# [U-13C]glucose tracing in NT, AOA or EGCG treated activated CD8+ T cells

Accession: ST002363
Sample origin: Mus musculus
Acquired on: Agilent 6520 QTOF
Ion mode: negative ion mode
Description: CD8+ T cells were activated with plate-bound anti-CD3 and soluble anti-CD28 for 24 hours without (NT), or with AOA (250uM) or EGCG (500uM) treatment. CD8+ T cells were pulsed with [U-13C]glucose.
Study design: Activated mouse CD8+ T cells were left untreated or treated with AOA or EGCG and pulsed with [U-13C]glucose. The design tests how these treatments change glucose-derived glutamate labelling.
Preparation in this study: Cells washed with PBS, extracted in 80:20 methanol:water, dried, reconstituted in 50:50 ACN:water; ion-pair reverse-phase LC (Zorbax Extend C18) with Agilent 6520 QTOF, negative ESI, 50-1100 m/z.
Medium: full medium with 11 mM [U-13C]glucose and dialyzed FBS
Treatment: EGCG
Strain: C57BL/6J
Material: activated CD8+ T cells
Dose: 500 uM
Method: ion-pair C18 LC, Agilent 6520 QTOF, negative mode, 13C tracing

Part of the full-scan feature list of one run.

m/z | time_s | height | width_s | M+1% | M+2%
451.823 | 384 | 3.2e3 | 3 | - | -
582.773 | 384 | 2.9e3 | 3 | - | -
948.626 | 384 | 2.5e3 | 5 | - | -
578.777 | 384 | 2.2e3 | 4 | - | -
964.631 | 384 | 2.2e3 | 6 | - | -
533.787 | 384 | 2.1e3 | 3 | - | -
683.732 | 384 | 1.9e3 | 3 | - | -
720.727 | 384 | 1.5e3 | 3 | - | -
780.700 | 384 | 1.4e3 | 3 | - | -
735.706 | 384 | 1.4e3 | 2 | - | -
986.616 | 384 | 1.3e3 | 3 | - | -
806.682 | 384 | 2.8e3 | 3 | - | -
462.813 | 384 | 2.5e3 | 3 | - | -
567.779 | 384 | 2.3e3 | 3 | - | -
593.763 | 384 | 2.2e3 | 3 | - | -
852.679 | 384 | 2.1e3 | 6 | - | -
713.729 | 384 | 1.7e3 | 3 | - | -
855.667 | 384 | 1.7e3 | 3 | - | -
795.689 | 384 | 1.3e3 | 3 | - | -
1106.574 | 384 | 1.2e3 | 3 | - | -
1117.564 | 384 | 1.1e3 | 3 | - | -
926.637 | 384 | 4.1e3 | 5 | - | -
822.692 | 384 | 2.9e3 | 6 | - | -
653.742 | 384 | 2.5e3 | 3 | - | -
154.927 | 384 | 2.1e3 | 8 | - | -
507.800 | 384 | 1.3e3 | 2 | - | -
866.658 | 384 | 1.1e3 | 2 | - | -
560.790 | 385 | 4.4e3 | 3 | - | -
380.852 | 385 | 4.0e3 | 4 | - | -
691.740 | 385 | 3.4e3 | 4 | - | -
631.762 | 385 | 3.3e3 | 3 | - | -
511.800 | 385 | 3.2e3 | 3 | - | -
942.649 | 385 | 2.7e3 | 6 | - | -
702.730 | 385 | 2.7e3 | 4 | - | -
440.830 | 385 | 2.3e3 | 4 | - | -
773.703 | 385 | 2.2e3 | 3 | - | -
844.674 | 385 | 1.7e3 | 3 | - | -
975.625 | 385 | 1.7e3 | 3 | - | -
915.646 | 385 | 1.4e3 | 3 | - | -
686.715 | 385 | 1.2e3 | 2 | - | -
489.819 | 385 | 3.8e3 | 3 | - | -
571.780 | 385 | 3.6e3 | 3 | - | -
1046.598 | 385 | 2.0e3 | 3 | - | -
604.840 | 385 | 1.5e3 | 3 | - | -
746.772 | 385 | 1.3e3 | 5 | - | -
817.734 | 385 | 1.3e3 | 4 | - | -
970.666 | 385 | 1.2e3 | 2 | - | -
1084.591 | 385 | 1.2e3 | 3 | - | -
238.911 | 385 | 3.0e3 | 6 | - | -
1024.611 | 385 | 2.4e3 | 2 | - | -
833.683 | 385 | 2.1e3 | 3 | - | -
379.145 | 385 | 1.9e3 | 2 | - | -
1013.620 | 385 | 1.9e3 | 2 | - | -
957.971 | 385 | 1.8e3 | 9 | - | -
735.786 | 385 | 1.7e3 | 2 | - | -
1062.607 | 385 | 1.6e3 | 3 | - | -
757.769 | 385 | 1.4e3 | 5 | - | -
582.850 | 385 | 1.2e3 | 2 | - | -
1035.290 | 385 | 1.2e3 | 2 | - | -
1002.629 | 385 | 3.2e3 | 2 | - | -
811.699 | 385 | 2.7e3 | 3 | - | -
931.657 | 385 | 2.3e3 | 2 | - | -
953.636 | 385 | 2.0e3 | 2 | - | -
893.661 | 385 | 1.9e3 | 3 | - | -
664.814 | 385 | 1.7e3 | 1 | - | -
675.805 | 385 | 1.6e3 | 1 | - | -
1073.599 | 385 | 1.5e3 | 2 | - | -
1035.604 | 385 | 1.4e3 | 2 | - | -
729.736 | 385 | 4.1e3 | 2 | 15 | -
980.644 | 385 | 4.0e3 | 2 | - | -
789.716 | 385 | 4.0e3 | 2 | - | -
751.720 | 385 | 3.2e3 | 4 | - | -
920.668 | 385 | 2.9e3 | 2 | - | -
871.678 | 385 | 2.5e3 | 2 | - | -
991.640 | 385 | 2.1e3 | 2 | - | -
1051.615 | 385 | 2.0e3 | 2 | - | -
593.846 | 385 | 1.8e3 | 4 | - | -
1089.614 | 385 | 1.7e3 | 2 | 56 | -
886.019 | 385 | 1.7e3 | 1 | - | -
1144.570 | 385 | 1.5e3 | 2 | - | -
940.663 | 385 | 1.4e3 | 2 | - | -
1111.598 | 385 | 1.3e3 | 1 | - | -
900.678 | 385 | 1.3e3 | 1 | - | -
1242.547 | 385 | 1.2e3 | 1 | - | -
653.822 | 385 | 1.2e3 | 1 | - | -
987.972 | 385 | 1.1e3 | 1 | - | -
220.049 | 386 | 3.7e3 | 2 | - | -
849.697 | 386 | 3.6e3 | 2 | - | -
898.684 | 386 | 3.3e3 | 2 | - | -
1078.624 | 386 | 3.3e3 | 1 | - | -
909.674 | 386 | 3.2e3 | 2 | - | -
1007.656 | 386 | 3.1e3 | 4 | 24 | -
467.837 | 386 | 2.8e3 | 4 | - | -
969.655 | 386 | 2.7e3 | 2 | - | -
1100.606 | 386 | 2.5e3 | 2 | - | -
1040.624 | 386 | 2.1e3 | 2 | - | -
1122.589 | 386 | 2.1e3 | 2 | - | -
1029.635 | 386 | 2.1e3 | 2 | - | -
340.858 | 386 | 1.7e3 | 8 | - | -
878.693 | 386 | 1.6e3 | 1 | - | -
